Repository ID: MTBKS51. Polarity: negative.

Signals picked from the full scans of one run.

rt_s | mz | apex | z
317 | 1442.212 | 9.7e1 | -
317 | 597.960 | 9.2e1 | -
317 | 478.083 | 1.0e3 | 1
317 | 561.007 | 3.9e2 | 1
317 | 533.022 | 7.9e1 | 1
317 | 983.103 | 7.2e1 | -
318 | 466.092 | 1.7e2 | -
326 | 591.168 | 6.4e2 | 1
342 | 508.097 | 1.9e2 | -
342 | 492.098 | 1.8e2 | -
345 | 591.169 | 4.4e2 | -
346 | 807.306 | 1.1e2 | 1
351 | 464.104 | 2.9e2 | -
356 | 430.118 | 1.0e2 | -
358 | 480.102 | 2.4e2 | -
358 | 1487.255 | 1.0e2 | 1
358 | 998.290 | 1.0e2 | -
358 | 1053.104 | 7.6e1 | -
359 | 476.761 | 1.3e3 | -
359 | 1006.133 | 6.4e2 | 1
359 | 953.221 | 5.6e2 | 1
359 | 476.620 | 5.4e2 | -
359 | 556.062 | 2.7e2 | 1
359 | 1483.259 | 1.9e2 | 1
359 | 576.020 | 1.9e2 | 1
359 | 609.975 | 9.8e1 | -
359 | 478.092 | 3.9e3 | -
359 | 477.085 | 3.8e3 | -
359 | 575.024 | 4.3e2 | -
359 | 556.067 | 2.7e2 | -
359 | 975.203 | 2.1e2 | 1
359 | 611.975 | 1.3e2 | -
359 | 1011.143 | 1.0e2 | -
359 | 991.182 | 8.7e1 | -
359 | 248.847 | 7.8e1 | -
359 | 1017.136 | 7.8e1 | -
360 | 1015.147 | 9.2e1 | -
360 | 547.038 | 9.1e1 | 1
360 | 574.004 | 8.3e1 | -
360 | 873.262 | 7.9e1 | 1
360 | 479.112 | 4.4e2 | -
361 | 476.058 | 5.0e3 | -
362 | 529.020 | 7.1e1 | -
362 | 430.116 | 7.3e1 | -
363 | 492.099 | 1.3e3 | 1
407 | 444.131 | 8.5e1 | -
408 | 444.136 | 7.8e1 | -
465 | 116.927 | 9.8e1 | -
536 | 530.085 | 1.3e2 | -
585 | 197.808 | 7.5e1 | -
605 | 197.808 | 8.4e1 | -
650 | 170.833 | 7.4e1 | -
658 | 195.812 | 7.4e1 | -
660 | 197.808 | 8.5e1 | -
667 | 197.810 | 7.5e1 | -
669 | 170.832 | 7.0e1 | -
673 | 197.808 | 8.1e1 | -
701 | 197.809 | 8.1e1 | -
702 | 170.834 | 8.7e1 | -
707 | 197.808 | 7.2e1 | -
711 | 170.832 | 8.2e1 | -
722 | 170.835 | 8.5e1 | -
723 | 195.812 | 7.1e1 | -
728 | 197.808 | 7.3e1 | -
730 | 172.834 | 7.1e1 | -
739 | 172.830 | 7.5e1 | -
744 | 168.837 | 7.0e1 | -
747 | 197.809 | 7.0e1 | -
752 | 172.832 | 9.5e1 | -
770 | 172.832 | 8.9e1 | -
782 | 172.831 | 1.1e2 | -
785 | 485.283 | 9.9e1 | -
792 | 263.166 | 1.2e2 | -
793 | 263.163 | 1.3e2 | -
812 | 168.839 | 7.7e1 | -
822 | 134.883 | 7.0e1 | -
831 | 168.837 | 9.6e1 | -
850 | 170.834 | 1.4e2 | -
855 | 405.269 | 1.1e2 | -
862 | 887.695 | 7.5e1 | -
866 | 172.831 | 1.2e2 | -
869 | 901.690 | 9.3e1 | -
872 | 405.268 | 1.1e2 | -
877 | 655.418 | 1.4e2 | -
885 | 168.837 | 9.9e1 | -
895 | 134.886 | 7.1e1 | -
907 | 887.688 | 2.0e2 | -
907 | 168.835 | 8.9e1 | -
907 | 134.892 | 7.5e1 | -
913 | 395.257 | 1.3e2 | -
913 | 888.695 | 1.5e2 | -
919 | 116.924 | 2.9e2 | -
920 | 263.162 | 7.9e1 | 1
921 | 479.366 | 7.2e1 | -
928 | 902.690 | 3.0e2 | -
929 | 627.441 | 1.1e2 | 1
939 | 381.282 | 9.5e1 | -
941 | 263.165 | 8.9e1 | -
943 | 451.337 | 7.5e1 | -
944 | 263.162 | 7.2e1 | -
946 | 485.286 | 7.2e1 | -
948 | 494.105 | 1.3e2 | -
948 | 684.515 | 7.8e1 | -
949 | 492.107 | 1.3e2 | -
950 | 1026.545 | 8.7e1 | 1
954 | 405.266 | 2.2e2 | -
954 | 451.334 | 7.0e1 | -
956 | 889.694 | 1.3e2 | -
957 | 467.314 | 4.8e2 | 1
957 | 468.318 | 1.7e2 | -
957 | 453.334 | 9.8e1 | -
957 | 916.677 | 7.1e1 | -
959 | 845.612 | 7.1e1 | 1
960 | 199.803 | 7.7e1 | -
960 | 669.516 | 7.4e1 | -
961 | 655.505 | 3.2e2 | -
962 | 409.274 | 7.8e1 | -
962 | 1028.549 | 7.7e1 | -
963 | 1026.544 | 7.8e1 | -
964 | 263.163 | 9.2e1 | -
965 | 656.508 | 1.6e2 | -
965 | 199.806 | 9.2e1 | -
965 | 904.682 | 9.7e1 | -
966 | 669.505 | 7.6e1 | -
969 | 669.514 | 7.1e1 | 1
970 | 845.620 | 8.7e1 | -
970 | 874.683 | 7.7e1 | 1
971 | 808.376 | 1.7e2 | -
971 | 1028.552 | 8.0e1 | -
971 | 219.843 | 7.8e1 | -
972 | 683.500 | 1.8e3 | 1
972 | 481.330 | 1.6e2 | 1
972 | 845.606 | 9.6e1 | -
973 | 808.365 | 1.8e2 | 1
973 | 627.441 | 7.3e1 | 1
975 | 263.163 | 8.5e1 | -
975 | 904.683 | 9.7e1 | -
975 | 465.335 | 9.1e1 | -
976 | 574.435 | 2.3e2 | -
976 | 930.695 | 7.4e1 | -
976 | 467.322 | 8.8e1 | -
977 | 451.331 | 9.2e1 | -
977 | 572.423 | 2.3e3 | 1
978 | 917.680 | 7.4e1 | -
979 | 495.343 | 1.3e2 | -
979 | 904.694 | 8.7e1 | -
980 | 713.484 | 1.2e2 | -
980 | 1026.559 | 9.7e1 | 1
981 | 195.810 | 1.7e2 | -
982 | 655.499 | 8.7e1 | -
983 | 219.845 | 7.8e1 | -
984 | 263.167 | 8.1e1 | -
984 | 871.651 | 7.0e1 | -
986 | 423.324 | 1.5e2 | -
986 | 655.506 | 8.8e1 | -
986 | 711.496 | 1.7e2 | -
987 | 495.308 | 6.9e2 | 1
987 | 930.702 | 1.0e2 | -
987 | 197.807 | 2.0e2 | -
987 | 162.838 | 1.7e2 | -
987 | 195.810 | 1.5e2 | -
987 | 199.805 | 1.1e2 | -
987 | 465.337 | 9.8e1 | -
988 | 160.841 | 1.7e2 | -
988 | 134.893 | 1.4e2 | 1
988 | 712.506 | 1.0e2 | -
989 | 467.320 | 9.0e1 | -
989 | 714.489 | 7.1e1 | -
989 | 613.459 | 1.3e2 | -
991 | 509.342 | 1.0e2 | 1
992 | 523.340 | 2.0e2 | 1
993 | 871.651 | 9.3e1 | -
993 | 874.674 | 1.3e2 | -
994 | 451.314 | 1.7e3 | 1
994 | 481.326 | 7.4e1 | -
995 | 871.661 | 1.4e2 | -
996 | 467.338 | 2.5e2 | -
997 | 900.675 | 1.0e2 | -
998 | 655.508 | 9.3e1 | -
999 | 465.336 | 1.2e2 | -
999 | 481.333 | 7.3e1 | -
1000 | 913.679 | 7.9e1 | -
1001 | 467.324 | 1.2e2 | -
1001 | 993.724 | 8.1e1 | -
1001 | 874.665 | 1.2e2 | -
1002 | 713.505 | 9.9e1 | -
1002 | 655.499 | 1.0e2 | -
1002 | 481.329 | 7.7e1 | -
1002 | 994.736 | 7.1e1 | -
1003 | 685.502 | 1.2e2 | -
1003 | 670.519 | 8.9e1 | -
1003 | 711.504 | 8.5e1 | -
1005 | 815.599 | 8.8e1 | -
1005 | 919.668 | 8.5e1 | -
1006 | 789.547 | 9.6e1 | -
1006 | 815.587 | 8.1e1 | -
1006 | 845.602 | 7.9e1 | -
1008 | 671.505 | 1.4e2 | 1
1008 | 993.731 | 8.7e1 | -
1009 | 697.507 | 2.8e2 | 1
1009 | 713.496 | 1.2e2 | -
1010 | 670.515 | 1.6e2 | -
1010 | 1007.711 | 7.4e1 | -
1010 | 1007.731 | 7.0e1 | -
1011 | 465.336 | 1.9e2 | 1
1011 | 872.659 | 1.3e2 | -
1011 | 831.609 | 1.2e2 | -
1011 | 993.720 | 9.7e1 | 1
1011 | 134.864 | 7.4e1 | -
1011 | 929.691 | 3.5e2 | -
1011 | 132.868 | 8.4e1 | -
1011 | 789.549 | 7.8e1 | -
1011 | 919.683 | 7.4e1 | -
1012 | 886.670 | 1.1e2 | -
1012 | 451.323 | 2.6e2 | -
1012 | 917.683 | 2.2e2 | -
1012 | 900.664 | 1.4e2 | -
1012 | 700.501 | 1.1e2 | -
1012 | 845.609 | 9.1e1 | -
1013 | 930.697 | 2.5e2 | 1
1013 | 913.672 | 1.0e2 | -
1013 | 829.609 | 8.1e1 | 1
1013 | 912.689 | 7.0e1 | -
1014 | 925.665 | 1.1e2 | 1
1014 | 263.164 | 8.4e1 | -
1014 | 437.337 | 9.8e2 | 1
1014 | 931.689 | 1.4e2 | -
1014 | 713.500 | 9.3e1 | -
1014 | 1077.746 | 8.0e1 | -
1015 | 481.340 | 1.4e2 | 1
1016 | 577.444 | 1.0e2 | -
1016 | 685.497 | 9.2e1 | -
1017 | 939.678 | 9.1e1 | -
1019 | 859.596 | 1.2e2 | 1
1019 | 571.376 | 7.4e1 | -
1020 | 655.495 | 7.8e1 | -
1021 | 495.340 | 3.8e2 | 1
1022 | 685.507 | 1.1e2 | -
1022 | 655.505 | 7.0e1 | -
1022 | 573.435 | 1.3e2 | -
1022 | 585.364 | 8.5e1 | -
1023 | 466.333 | 1.1e3 | 1
1023 | 939.681 | 1.2e2 | 1
1023 | 1021.731 | 8.8e1 | -
1023 | 697.512 | 5.8e2 | 1
1023 | 699.499 | 4.6e2 | 1
1023 | 452.406 | 1.7e2 | -
1024 | 932.683 | 7.4e1 | -
1024 | 1007.738 | 7.4e1 | -
1024 | 874.663 | 1.0e2 | -
1024 | 925.668 | 8.7e1 | -
1025 | 479.313 | 9.0e2 | 1
1025 | 627.462 | 7.7e1 | -
1026 | 199.805 | 8.8e1 | -
1027 | 481.327 | 9.9e2 | 1
1027 | 405.266 | 1.2e2 | -
1027 | 883.656 | 8.4e1 | 1
1027 | 945.681 | 7.1e1 | -
1028 | 787.535 | 1.2e2 | -
1028 | 912.688 | 1.7e2 | 1
1029 | 571.379 | 1.1e2 | -
1029 | 831.601 | 9.3e1 | -
1029 | 859.634 | 7.9e1 | -
1029 | 527.443 | 5.0e2 | 1
1030 | 773.582 | 7.6e1 | -
1031 | 451.350 | 1.0e3 | 1
1031 | 781.629 | 7.9e1 | -
1032 | 904.695 | 1.3e2 | -
1032 | 672.526 | 7.7e1 | -
1032 | 1035.719 | 7.1e1 | -
1033 | 911.686 | 2.7e2 | 1
1033 | 100.931 | 2.1e2 | -
1033 | 197.809 | 1.4e2 | -
1033 | 872.668 | 1.1e2 | -
1033 | 775.581 | 7.1e1 | -
1033 | 134.889 | 4.0e2 | -
1033 | 847.619 | 9.2e1 | -
1033 | 263.165 | 8.4e1 | -
1033 | 132.868 | 8.1e1 | -
1034 | 669.517 | 2.4e3 | 1
1034 | 1077.754 | 1.9e2 | 1
1034 | 1049.754 | 1.6e2 | -
1034 | 713.507 | 9.5e1 | -
1034 | 912.689 | 2.0e2 | -
1035 | 1021.727 | 8.2e1 | -
1035 | 479.342 | 3.1e2 | -
1036 | 829.615 | 1.0e2 | 1
1036 | 859.623 | 7.6e1 | -
1037 | 846.616 | 8.6e1 | -
1037 | 846.604 | 7.9e1 | -
1038 | 195.810 | 1.2e2 | -
1039 | 1078.755 | 1.4e2 | -
1039 | 845.608 | 1.3e2 | -
1039 | 685.504 | 8.7e1 | -
1039 | 913.675 | 1.3e2 | 1
1040 | 573.433 | 1.2e2 | -
1040 | 945.707 | 8.2e1 | -
1041 | 697.512 | 7.4e2 | 1
1041 | 919.674 | 1.1e2 | -
1042 | 1049.764 | 1.6e2 | 1
1042 | 573.432 | 1.4e2 | -
1042 | 883.662 | 9.7e1 | -
1042 | 1079.769 | 8.7e1 | -
1042 | 945.695 | 9.6e1 | -
1043 | 683.507 | 2.9e2 | 1
1043 | 781.624 | 1.3e2 | -
1043 | 890.681 | 8.3e1 | -
1043 | 115.916 | 4.3e2 | -
1043 | 943.705 | 1.9e2 | -
1043 | 767.627 | 1.2e2 | -
1043 | 479.322 | 1.0e2 | -
1043 | 1021.746 | 9.0e1 | -
1043 | 1051.762 | 7.7e1 | 1
1044 | 915.672 | 1.1e3 | 1
1044 | 885.672 | 7.6e2 | 1
1044 | 899.661 | 3.5e2 | 1
1044 | 467.317 | 2.5e2 | 1
1044 | 641.484 | 1.2e2 | -
1044 | 845.616 | 8.9e1 | -
1044 | 873.668 | 2.4e2 | 1
1044 | 727.516 | 8.4e1 | -
1045 | 451.338 | 1.6e2 | -
1045 | 684.504 | 1.3e2 | -
1045 | 871.658 | 4.9e2 | 1
1045 | 944.708 | 1.3e2 | -
1045 | 466.335 | 7.8e1 | -
1045 | 768.637 | 7.3e1 | -
1049 | 711.520 | 7.4e1 | -
1050 | 195.811 | 1.3e2 | -
1051 | 913.666 | 1.0e2 | 1
1051 | 1007.726 | 1.0e2 | -
1052 | 1021.725 | 7.7e1 | -
1052 | 197.807 | 1.6e2 | -
1052 | 918.678 | 1.2e2 | 1
1053 | 933.687 | 8.1e1 | 1
1053 | 902.699 | 1.6e3 | 1
1053 | 859.615 | 7.8e1 | -
1054 | 669.491 | 9.2e2 | 1
1054 | 787.572 | 7.4e1 | -
1055 | 465.339 | 1.6e2 | -
1055 | 685.516 | 3.3e2 | 1
1055 | 944.710 | 9.4e1 | -
1056 | 132.867 | 2.5e2 | -
1056 | 134.863 | 2.4e2 | -
1056 | 136.863 | 9.3e1 | -
1056 | 125.901 | 7.0e1 | -
1057 | 529.425 | 3.7e2 | 1
1057 | 223.799 | 9.6e1 | -
1057 | 123.903 | 9.5e1 | -
1057 | 1008.733 | 7.1e1 | -
1057 | 711.528 | 9.0e1 | -
1058 | 901.693 | 2.5e3 | -
1059 | 959.680 | 8.2e1 | -
1059 | 845.617 | 7.7e1 | -
1059 | 904.705 | 1.8e2 | -
1059 | 923.676 | 8.5e1 | 1
1060 | 884.661 | 7.3e1 | -
1061 | 697.481 | 1.7e3 | 1
1061 | 886.671 | 1.2e2 | -
1061 | 135.894 | 9.0e1 | -
1061 | 959.667 | 8.5e1 | 1
1061 | 573.439 | 9.7e1 | -
1061 | 913.676 | 8.5e1 | -
1062 | 931.683 | 1.1e2 | -
1062 | 655.511 | 8.4e1 | -
1062 | 911.668 | 7.7e1 | -
1062 | 136.889 | 2.3e2 | -
1062 | 263.165 | 7.6e1 | -
1063 | 871.653 | 1.6e2 | 1
1063 | 1021.732 | 8.2e1 | 1
1064 | 134.887 | 4.3e2 | -
1064 | 904.694 | 1.8e2 | 1
1064 | 899.673 | 1.6e2 | -
1064 | 573.432 | 9.8e1 | 1
1064 | 874.680 | 7.7e1 | 1
1064 | 613.425 | 1.4e2 | 1
1064 | 945.680 | 9.1e1 | -
1064 | 467.322 | 7.3e1 | -
1065 | 886.683 | 1.1e2 | -
1065 | 451.335 | 1.1e2 | -
1065 | 944.700 | 7.0e1 | -
1065 | 481.328 | 8.0e1 | -
1066 | 887.686 | 1.9e3 | 1
1067 | 197.808 | 1.0e2 | -
1068 | 707.504 | 8.3e1 | -
1069 | 138.865 | 7.8e2 | -
1069 | 114.939 | 1.5e2 | -
1069 | 137.875 | 1.3e2 | -
1069 | 139.872 | 7.5e1 | -
1070 | 168.832 | 1.0e3 | -
1070 | 174.827 | 7.3e2 | -
1070 | 171.835 | 1.1e2 | -
1070 | 173.834 | 1.1e2 | -
1070 | 176.828 | 2.1e2 | -
1070 | 314.735 | 1.4e2 | -
1071 | 116.927 | 1.4e2 | -
1071 | 127.871 | 1.4e2 | -
1071 | 141.868 | 1.1e2 | -
1071 | 161.848 | 9.5e1 | -
1072 | 193.817 | 1.8e2 | -
